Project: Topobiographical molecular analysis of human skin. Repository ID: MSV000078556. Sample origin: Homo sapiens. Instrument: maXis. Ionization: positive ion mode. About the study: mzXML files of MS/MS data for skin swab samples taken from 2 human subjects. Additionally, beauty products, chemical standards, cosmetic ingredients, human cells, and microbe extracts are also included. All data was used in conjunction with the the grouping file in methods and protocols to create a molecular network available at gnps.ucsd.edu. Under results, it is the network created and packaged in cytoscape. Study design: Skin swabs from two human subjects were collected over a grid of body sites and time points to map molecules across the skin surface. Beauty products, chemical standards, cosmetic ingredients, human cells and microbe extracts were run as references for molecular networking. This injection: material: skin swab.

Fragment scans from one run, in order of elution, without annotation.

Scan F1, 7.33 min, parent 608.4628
strong (>30%): 283.2635
medium (5-30%): 102.0689 115.0748 117.0883 133.0840 134.0806 177.1111 186.0885 283.1960 284.2671 285.2738 311.2887 313.2939 329.2260 435.2226 525.2864 597.9145 599.9215 600.4260 605.7035 606.4138 606.9239

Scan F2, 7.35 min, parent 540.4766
strong (>30%): 283.2628 523.4200
medium (5-30%): 133.0866 177.1124 239.2342 284.2669 285.2744 327.2001 329.3031 524.4233
weak (<5%): 178.1174 221.1392 241.2511 252.1255 265.1630 309.1866 479.3991 525.4269 531.8575 532.3577 534.3419 534.8453

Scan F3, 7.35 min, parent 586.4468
strong (>30%): 283.2622
medium (5-30%): 177.1101 284.2656 311.2930 576.7055 577.9028 578.4008 578.8971 580.3867 580.8766 583.0346 584.4055 584.4742 584.9047
weak (<5%): 109.1037 134.0851 257.1708 327.1959 442.2435 460.7330 523.5288 578.8600

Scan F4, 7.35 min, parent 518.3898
strong (>30%): 283.2628 509.8489
medium (5-30%): 155.0686 284.2635 510.3504 510.8512 512.3240 512.8278
weak (<5%): 233.0732 239.2437 263.1449 505.2509 516.4112

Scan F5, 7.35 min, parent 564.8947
strong (>30%): 283.2625 564.8989
medium (5-30%): 177.1110 218.0970 282.2799 284.2693 285.2682 286.2117 311.2288 326.7558 337.1041 376.6647 466.1558 553.8719 555.8809 556.3932 556.8505 558.8696 561.6697 562.3860 562.8907 563.3921

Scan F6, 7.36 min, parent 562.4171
strong (>30%): 283.2640
medium (5-30%): 109.1004 117.0887 133.0850 147.0002 155.0699 177.1074 197.1173 261.1042 274.1423 284.2650 291.2114 292.2233 311.2920 344.8724 365.1400 485.1818 498.4928 553.8784 554.3694 555.8870 556.3964

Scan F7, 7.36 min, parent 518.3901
strong (>30%): 283.2625 509.8487
medium (5-30%): 133.0855 284.2672 510.3494 510.8575 512.3253 512.8250
weak (<5%): 99.0426 185.1025 197.0950 285.2695 349.1836 393.2462 415.3456 501.3325 503.2539 511.3396 513.3323

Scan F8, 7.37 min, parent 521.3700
strong (>30%): 283.2624
medium (5-30%): 284.2654 332.1689 349.1799 509.8473 510.3479 510.8544 512.3264 512.8286 513.3386 518.3629 518.8624 519.3647
weak (<5%): 163.9912 195.1183 221.2234 315.6852 318.1840 338.1965 347.1692 358.2697 394.2048

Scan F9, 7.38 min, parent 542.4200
strong (>30%): 283.2627
medium (5-30%): 133.0849 284.2656 533.8758 534.3786 534.8749 536.3552
weak (<5%): 177.1113 178.1208 311.2996 377.2079 536.8567 537.3491 540.3647 540.4465 540.8658

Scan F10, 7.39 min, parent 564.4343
strong (>30%): 283.2636 284.2654 555.8906
medium (5-30%): 95.0881 102.0669 132.9871 199.1212 265.1671 366.9510 368.1974 392.1985 425.8545 522.3201 525.2914 527.9376 534.3524 546.3776 548.3480 556.3860 558.3720 559.3733 561.0438

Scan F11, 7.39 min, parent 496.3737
strong (>30%): 283.2623 413.3253 414.3284
medium (5-30%): 99.1198 103.0737 239.2404 258.9181 277.1019 284.1942 284.2656 371.6925 415.2702 415.3447 432.1632 479.3954 479.8238 487.8338 488.3375 490.3105 490.8189 493.2913 494.2860

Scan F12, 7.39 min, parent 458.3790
strong (>30%): 109.1018 125.0613 132.0807 132.9595 145.1262 283.2130 283.2598 284.2688 286.2726 312.2542 342.8636 354.3371 401.8764 417.2050 423.2532 433.1888 455.1813
medium (5-30%): 199.1019

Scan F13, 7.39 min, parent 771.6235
strong (>30%): 173.1525 231.1943
medium (5-30%): 107.1090 115.1103 117.0886 133.0871 159.1381 174.1570 204.9937 232.2008 233.1720 289.2338 290.2429 311.2908 328.9305 356.9203 423.0201 463.3832 474.4864 723.3646 729.0867 767.7715

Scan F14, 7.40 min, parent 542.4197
strong (>30%): 283.2635 533.8789
medium (5-30%): 133.0858 210.1179 284.2674 285.2718 371.2941 413.3263 534.3823 534.8784 536.3472 536.4825 537.8787
weak (<5%): 91.0453 102.0650 166.0832 195.1463 285.1805 360.0674 430.2436 463.2697 525.3736

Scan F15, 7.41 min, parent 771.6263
strong (>30%): 115.1116 173.1527 231.1952
medium (5-30%): 101.0931 117.0908 159.1449 173.1176 175.1307 232.1981 233.1732 245.1298 289.2331 291.2134 309.2285 311.2924 405.3246 515.2624 541.4119 599.4301 754.0231 768.5102 769.6074

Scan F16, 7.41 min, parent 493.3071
strong (>30%): 413.3229
medium (5-30%): 154.9884 283.2622 284.2662 414.3275 415.3320
weak (<5%): 129.0932 241.1370 282.2169 332.8799 337.1143 392.3510 392.4192 393.3484 395.1928

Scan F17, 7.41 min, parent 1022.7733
strong (>30%): 283.2631 284.2679
medium (5-30%): 457.3473 515.2633 516.2764
weak (<5%): 133.0864 137.1414 175.0930 285.2643 286.2761 388.0127 449.2708 532.2360 549.6217 563.7315 854.5245 889.5415 915.1558 1001.8488 1017.0657

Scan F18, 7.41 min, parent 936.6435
strong (>30%): 135.0031 175.1324 243.1572 253.1949 283.2615 284.2670 311.2898 403.2847 445.2449 493.2915 494.2722 515.2648 680.3428 803.7211 829.4911 854.3074 863.0405 882.2275 929.1080 931.6550 932.6433 934.6649

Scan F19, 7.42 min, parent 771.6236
strong (>30%): 173.1532 231.1952
medium (5-30%): 115.1112 116.1147 117.0910 159.1361 174.1567 175.1310 232.1972 233.1741 251.1893 289.2386 291.2158 367.2670 407.3010 541.3959
weak (<5%): 175.1613 234.1825 249.2107 290.2433 347.2798 465.3398

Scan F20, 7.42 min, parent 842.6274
strong (>30%): 283.2629
medium (5-30%): 284.2667 825.5549 826.5632 839.0363
weak (<5%): 109.0975 125.0590 133.0879 137.0653 155.0676 223.1141 245.1763 259.1292 285.2749 351.1965 515.2690 527.2220 690.2884 727.1068 764.4805 806.3435 839.4694

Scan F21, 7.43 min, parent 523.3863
strong (>30%): 283.2640 520.3781
medium (5-30%): 123.1202 160.9679 197.0923 232.1394 284.2689 285.2441 285.2737 361.1734 437.2574 511.8592 512.3691 512.8706 513.3709 514.3379 514.8408 515.3448 519.7467 520.8806 521.1528 521.3745

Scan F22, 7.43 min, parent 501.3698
strong (>30%): 283.2623 489.8493
medium (5-30%): 284.2653 490.3536 490.8504 491.3495 492.3254 492.8285 493.3350 493.8338 498.3635 498.8658 499.3596
weak (<5%): 133.0859 239.2335 285.2738 295.6867 333.1904 351.2435 373.7228 421.2411

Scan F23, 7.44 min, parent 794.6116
strong (>30%): 283.2628 790.6266 791.6196
medium (5-30%): 173.1520 174.1570 250.1638 284.2659 289.2507 311.3001 312.2929 331.1989 336.8308 447.3049 503.3144 742.9758 781.5289 782.5300 792.6157

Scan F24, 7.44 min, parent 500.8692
strong (>30%): 283.2643
medium (5-30%): 109.1004 133.0860 284.2684 489.8466 490.3485 490.8579 492.3271 492.8262 493.3311 498.3662 498.8688 499.3663
weak (<5%): 220.0896 226.9736 283.9630 331.1663 365.1404 366.6807 377.2188 379.2123 491.3446

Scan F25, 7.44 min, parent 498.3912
strong (>30%): 283.2624 489.8545 492.3240
medium (5-30%): 155.0701 177.1113 249.0299 269.8244 284.2642 285.2689 413.3223 414.8207 489.3560 489.6639 490.3575 491.3548 492.8430 493.3267
weak (<5%): 102.0710 214.1573 252.1646 328.1666 409.1912

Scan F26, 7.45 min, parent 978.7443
strong (>30%): 283.2643 284.2649
medium (5-30%): 101.0591 133.0851 189.0402 233.1828 239.2481 251.0734 285.2630 321.1275 413.3157 443.1225 497.7347 535.9530 542.3189 563.1840 617.9293 727.4247 851.0678 932.4257 961.7141 962.6771

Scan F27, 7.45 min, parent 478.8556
strong (>30%): 283.2636 284.2668 470.3149
medium (5-30%): 155.1023 221.1328 230.1537 239.2368 265.1638 373.2658 467.8403 468.3423 468.8486 469.3379 470.8182 471.3178 471.8448 476.3480 476.8546 477.3443
weak (<5%): 177.1121 188.1065 218.0973

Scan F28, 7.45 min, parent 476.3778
strong (>30%): 283.2636 467.8350
medium (5-30%): 284.2681 285.2699 333.1891 468.3360 468.8497 469.3443 470.3138 470.8197 471.3113
weak (<5%): 111.0437 196.0861 232.1184 265.1616 287.1816 296.1827 316.7284 351.1781 415.3416 453.2069 467.8841

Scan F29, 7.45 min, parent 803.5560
strong (>30%): 133.0880 283.2574 284.2687 285.2625 311.2957 547.2703 548.2781 779.3729 797.0215 797.5344 798.0214 799.5567 800.5655 801.5764
medium (5-30%): 129.9870 177.1173 239.1436 309.0375 313.2950 324.9152 325.8620 753.9357

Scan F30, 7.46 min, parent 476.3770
strong (>30%): 283.2635 284.2636 467.8392 470.3163
medium (5-30%): 97.1014 112.1232 167.9434 230.1507 348.7158 362.2097 389.3258 435.2221 459.3272 468.3380 468.8368 469.3557 470.8215 471.3241
weak (<5%): 133.0834 287.1716 393.6884 468.7486

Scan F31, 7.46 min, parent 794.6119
strong (>30%): 159.1445 283.2607 441.2270 447.2939 540.2838 565.3849 781.5327 785.4738 790.6153 791.6211
medium (5-30%): 125.0614 133.0788 137.1042 140.0766 254.1386 298.1742 300.2411 331.1700 337.1339 371.2750 456.7820 742.4342

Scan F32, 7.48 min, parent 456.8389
strong (>30%): 283.2639
medium (5-30%): 99.0842 133.0857 141.1115 177.1181 210.1137 239.2356 269.1488 276.1543 284.2650 300.1824 348.7271 371.2289 417.0873 445.8325 446.3244 448.3035 448.8055 449.3056 454.3343 454.8380 455.1871

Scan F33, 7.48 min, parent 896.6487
strong (>30%): 135.0886 153.0540 182.1259 217.0884 275.0684 283.2695 285.2697 289.2338 292.0945 307.1495 362.1642 454.1385 524.0710 553.2773 559.2879 577.2767 619.2643 630.9106 639.3608 892.6547 893.6307 894.6550

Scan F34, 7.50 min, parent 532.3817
strong (>30%): 435.3676 452.3933
medium (5-30%): 113.1318 117.0949 133.0848 217.1061 227.1654 239.1547 298.1811 309.2811 349.1878 436.3694 437.3663 453.1817 453.3988 457.3517 471.3047 474.7509 513.3579 525.3783 530.2748 530.3365

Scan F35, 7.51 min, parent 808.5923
strong (>30%): 284.2643 551.3033 570.3400 611.2109 787.5697 804.5935 805.5845
medium (5-30%): 194.0894 222.1440 283.2617 285.2683 286.2791 311.2928 314.7287 320.2301 452.2166 552.3090 552.8747 553.2888 780.2828 798.3127 799.4985

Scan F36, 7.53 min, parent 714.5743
strong (>30%): 283.2632
medium (5-30%): 107.0843 121.0715 133.0866 177.1156 189.0373 284.2632 285.2708 339.2833 345.2012 664.4227 697.5098 698.5040 699.5050 711.5101
weak (<5%): 178.1127 199.0958 311.2898 319.8815 459.8929 502.3891 635.4576

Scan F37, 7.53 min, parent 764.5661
strong (>30%): 283.2588 305.1837 507.2797 518.8314 760.5621 761.5601 762.5321
medium (5-30%): 117.0926 134.0874 233.0691 233.1826 239.2387 259.0906 433.9088 463.2630 520.8530 598.2826 611.3878 682.2673 714.4724 719.4925 758.1388

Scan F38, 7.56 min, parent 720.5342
strong (>30%): 177.1113 244.9337 284.2624 312.2999 397.1752 442.2356 445.3014 478.7966 483.1175 509.3025 535.3225 542.6569 560.3942 609.7180 637.3589 638.1121 643.2350 672.6790 715.9937 716.4246 717.4675 717.5239

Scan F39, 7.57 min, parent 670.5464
strong (>30%): 283.2634 284.2672
medium (5-30%): 133.0889 327.2904 545.3995 589.4315 653.4837 654.4893
weak (<5%): 102.0709 121.1000 177.1100 199.1772 221.1347 263.9714 283.1827 285.2764 311.2946 371.3168 523.9568 590.4224 643.8802 665.1149

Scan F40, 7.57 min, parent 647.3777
strong (>30%): 239.0878 527.3955 528.3962
medium (5-30%): 131.0726 131.1068 141.1185 252.9860 273.9483 285.1333 365.1530 403.2844 484.3723 509.7465 527.9191 529.3727 530.8787 543.3729 567.4512 568.4747 571.4944 637.6950 645.4662

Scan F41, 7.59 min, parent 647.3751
strong (>30%): 119.0044 211.1276 223.1587 225.2545 309.1282 391.2776 459.0664 523.7113 527.3943 528.3956 567.4467
medium (5-30%): 199.1240 265.1029 283.1059 311.2958 329.3272 330.3129 337.1111 407.8087 483.3758 599.3985 636.9473

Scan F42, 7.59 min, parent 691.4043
strong (>30%): 177.1139 483.3685 527.3965 571.4210 589.4315 689.5163
medium (5-30%): 136.0770 175.1297 226.1416 298.1843 318.2090 345.8852 349.1875 364.2936 384.2347 546.0104 573.4275 590.4301 611.4102 614.8983 681.4783 681.9633

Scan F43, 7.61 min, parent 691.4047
strong (>30%): 239.0851 571.4203 572.4243 590.4396
medium (5-30%): 133.0237 133.0843 134.0893 146.0978 195.0601 199.1296 233.1827 237.0788 242.2248 285.2710 300.2408 410.9423 560.3281 573.4142 611.4665 612.4711 616.3238 645.4705

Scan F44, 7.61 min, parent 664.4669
strong (>30%): 584.4715 585.4764 589.4237
medium (5-30%): 133.0882 232.1304 283.2574 284.2678 333.1953 337.1081 364.2935 405.2472 420.8718 546.8376 567.4498 568.4489 586.4845 587.4890 658.9532 659.4205 659.4644 659.9669 661.4833

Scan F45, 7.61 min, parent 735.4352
strong (>30%): 615.4459 616.4455
medium (5-30%): 118.0952 155.0651 175.1330 221.1141 237.0849 239.0851 267.1562 308.7787 311.1344 335.0051 363.0045 571.4255 631.4498 633.4427 634.4595 636.4530 647.3475 655.5043 726.1048 731.4827

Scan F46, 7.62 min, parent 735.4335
strong (>30%): 615.4446 616.4476
medium (5-30%): 115.1104 117.0907 133.0856 155.0651 173.1544 174.1525 196.1027 199.9721 239.0834 253.8183 265.1009 288.0244 308.8870 311.2967 433.1389 612.5159 634.4584 635.4543 655.4966 656.5196

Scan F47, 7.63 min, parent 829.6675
strong (>30%): 115.1107 173.1534 231.1957 309.2789
medium (5-30%): 117.0890 137.1343 159.1401 174.1582 175.1331 232.2000 233.1751 252.1960 289.2032 289.2396 291.2161 310.2805 347.2780 349.2564 465.3710 523.4039 721.5261 825.4586

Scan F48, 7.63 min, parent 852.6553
strong (>30%): 760.5750 848.6614 849.6535
medium (5-30%): 107.0884 115.1090 138.1349 155.1270 173.1506 324.7752 349.2733 394.1971 441.2242 506.3408 551.2913 563.3771 680.4305 688.0963 761.5863 776.5610 811.3193 831.6419 850.6553

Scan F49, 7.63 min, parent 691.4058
strong (>30%): 239.0866 240.0913 571.4152 572.4121 573.4326 590.4355 611.4731
medium (5-30%): 107.0061 133.0822 197.2306 265.1626 283.1092 283.2564 284.2678 287.1493 291.2116 292.2711 381.1970 567.3914 589.4285 601.4396 650.6075

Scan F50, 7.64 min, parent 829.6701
strong (>30%): 173.1536 231.1952
medium (5-30%): 115.1112 116.1157 174.1552 175.1335 232.1983 233.1746 289.2370 290.2409 291.2140 347.2738 405.3237 425.3097
weak (<5%): 115.0753 117.0904 159.1366 234.1782 293.2304 309.2769 426.3191 463.3665

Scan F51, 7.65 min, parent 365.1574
strong (>30%): 141.1137 243.0937 302.9373 317.1919

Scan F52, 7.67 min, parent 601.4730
strong (>30%): 124.0760 133.0845 169.1978 177.1124 205.1074 289.2133 349.2692 363.7928 379.2275 426.7738 443.3105 446.9221 523.2517 551.0718 569.3576 578.2203 592.9237 593.1696 593.2761 593.4265 598.4886 599.4841

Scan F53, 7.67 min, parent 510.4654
strong (>30%): 493.4117
medium (5-30%): 129.8781 133.0858 139.1462 173.8717 177.1123 195.1239 196.1222 226.0698 265.1646 283.1738 284.1739 288.9307 299.2924 331.2384 332.8107 424.3294 440.8526 454.2865 460.8007 494.4116 495.4136

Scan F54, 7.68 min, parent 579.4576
strong (>30%): 108.0928 133.0856 146.1002 177.1086 199.1576 289.1627 314.3128 458.7938 461.2628 562.4008 570.9116 571.4179 571.9112 573.3873
medium (5-30%): 102.0689 111.1149 283.2665 313.3055 337.1008 407.8047 438.3059 539.8118

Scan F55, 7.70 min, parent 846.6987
strong (>30%): 115.1116 173.1535 231.1962
medium (5-30%): 117.0894 174.1557 175.1319 191.1673 232.1994 233.1750 249.2093 251.1868 289.2363 290.2372 291.2173 347.2812 349.2606 405.3203 407.3109 463.3642 465.3375 829.6288 830.6305

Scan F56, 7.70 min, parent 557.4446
strong (>30%): 133.0833 285.0094 371.0955 548.8997 549.4037 555.4655
medium (5-30%): 112.1190 113.0577 144.0719 226.0609 229.1503 266.9971 297.1039 299.0580 302.7057 355.0774 436.7680 439.7515 540.8799 549.9047 551.8953 552.3762

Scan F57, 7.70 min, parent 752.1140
strong (>30%): 108.0804 115.1135 117.0921 132.1104 173.1539 174.1524 175.1305 219.0319 232.1989 233.1736 238.9038 242.1939 269.7330 283.2565 290.7912 312.1348 385.7913 386.8073 441.2259 487.3279 743.0726 743.7021

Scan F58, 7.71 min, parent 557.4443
strong (>30%): 133.0870 199.1184 371.0972 372.1049 439.3513 542.9117 548.8996 549.3969 549.9114 554.4174
medium (5-30%): 173.1542 230.1476 274.1821 299.0571 339.2785 366.2658 373.1191 472.9806 518.9948 551.3754 551.8845 555.4203

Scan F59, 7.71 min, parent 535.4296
strong (>30%): 133.0850 232.1283 526.8834 527.3900 527.8903 529.3610
medium (5-30%): 124.0894 155.1791 225.2575 231.0533 276.1675 355.2696 363.7816 365.9424 377.2110 385.8030 414.7599 417.7413 423.7606 441.1702 518.8840 528.3808

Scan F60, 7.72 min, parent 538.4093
strong (>30%): 526.8845 535.4030 535.9002 536.4047
medium (5-30%): 133.0832 177.1192 183.0231 189.0019 223.0655 304.1880 313.3160 320.1734 324.2274 341.7784 421.2473 439.2138 519.3844 527.3931 527.8874 529.3655 529.8676 530.3680

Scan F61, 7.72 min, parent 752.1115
strong (>30%): 115.1106 117.0905 173.1526 215.1564 232.1820 233.1681 241.1956 270.2263 328.2566 356.7927 407.3060 420.2359 649.9284 712.6832 721.2808 737.5104 743.5569 750.3859
medium (5-30%): 327.9253 441.2235 520.0960 531.4793

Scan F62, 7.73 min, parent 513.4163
strong (>30%): 504.8715 505.3738 507.3539 507.8531
medium (5-30%): 111.0541 117.0862 133.0856 177.1085 205.1131 218.1030 227.0962 250.1982 265.1614 323.1363 395.2280 406.2482 455.3125 471.7790 496.3824 505.8749 510.3879 511.3915

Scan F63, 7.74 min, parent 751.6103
strong (>30%): 115.1110 173.1526 745.5339
medium (5-30%): 115.0770 117.0905 203.1560 217.1732 231.1969 233.1814 269.0410 275.2166 341.2271 487.3205 518.3968 567.8737 596.9378 635.7133 662.8248 725.6545 743.0603 744.0737 749.1932
